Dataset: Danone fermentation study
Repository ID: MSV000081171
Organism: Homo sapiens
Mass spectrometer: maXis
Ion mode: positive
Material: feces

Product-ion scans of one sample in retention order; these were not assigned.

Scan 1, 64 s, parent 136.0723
         m/z         相対強度
-------------------------
     124.024            6
     124.053           10
     136.072          100

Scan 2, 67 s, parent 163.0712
         m/z         相対強度
-------------------------
      84.958            4
     105.032           77
     139.987           10
     147.071            7
     160.080           10
     163.074          100

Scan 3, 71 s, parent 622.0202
         m/z         相対強度
-------------------------
     125.987            6
     136.080            5
     169.050            7
     179.004            4
     181.077            6
     204.970            5
     211.026            6
     226.976            5
     227.927            5
     233.007            5
     245.074            6
     245.932           11
     253.104            5
     261.074            4
     266.968            5
     314.916            5
     321.993            6
     331.930            5
     336.873            7
     336.988            5
     337.111            5
     341.225            6
     346.169            6
     355.010            6
     365.132            7
     393.960            7
     415.763            7
     420.968            4
     430.042            4
     467.305            7
     476.950            5
     506.166            6
     520.042            5
     526.149            6
     572.776            6
     622.027          100

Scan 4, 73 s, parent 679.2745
         m/z         相対強度
-------------------------
     337.105           51
     338.107            5
     365.136          100
     366.140           24

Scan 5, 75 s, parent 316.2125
         m/z         相対強度
-------------------------
     105.032           11
     149.059          100
     150.062           17

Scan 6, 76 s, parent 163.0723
         m/z         相対強度
-------------------------
     100.988            5
     102.973           11
     105.032           57
     124.999            6
     131.967            6
     145.014            5
     149.044            6
     163.075          100

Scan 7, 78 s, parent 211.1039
         m/z         相対強度
-------------------------
      95.045            5
     105.011            6
     105.032           72
     106.035            6
     119.006           10
     133.104            6
     149.059          100
     149.098            6
     150.064           11
     150.926            5
     151.048            7
     168.973            9
     193.003            6
     195.113            6
     200.951            6
     207.040            7

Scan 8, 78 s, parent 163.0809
         m/z         相対強度
-------------------------
      81.063           39
     100.992           31
     105.031          100
     117.054           37
     125.906           41
     138.988           24
     139.982           21

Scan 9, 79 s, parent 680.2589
         m/z         相対強度
-------------------------
     105.023            6
     337.107           49
     338.077            4
     338.113            8
     365.136          100
     366.142           12

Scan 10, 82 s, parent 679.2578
         m/z         相対強度
-------------------------
     337.099           50
     338.105           11
     339.110            5
     365.091            6
     365.135          100
     366.137           22
     491.504            4

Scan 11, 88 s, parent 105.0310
         m/z         相対強度
-------------------------
      77.036            6
      95.048           21
     102.990            8
     105.032          100

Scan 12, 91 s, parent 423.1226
         m/z         相対強度
-------------------------
      83.020            5
     123.044           22
     133.880            4
     139.042           36
     150.902            6
     151.073            6
     165.054           11
     166.064            5
     180.987            6
     181.991            6
     198.993            7
     215.018            6
     220.977            6
     279.901           10
     280.043            6
     283.086            5
     291.084          100
     292.094           11
     293.096            5
     311.131            5
     370.827            6
     379.927            6
     385.913            4
     389.097            5
     392.924            4
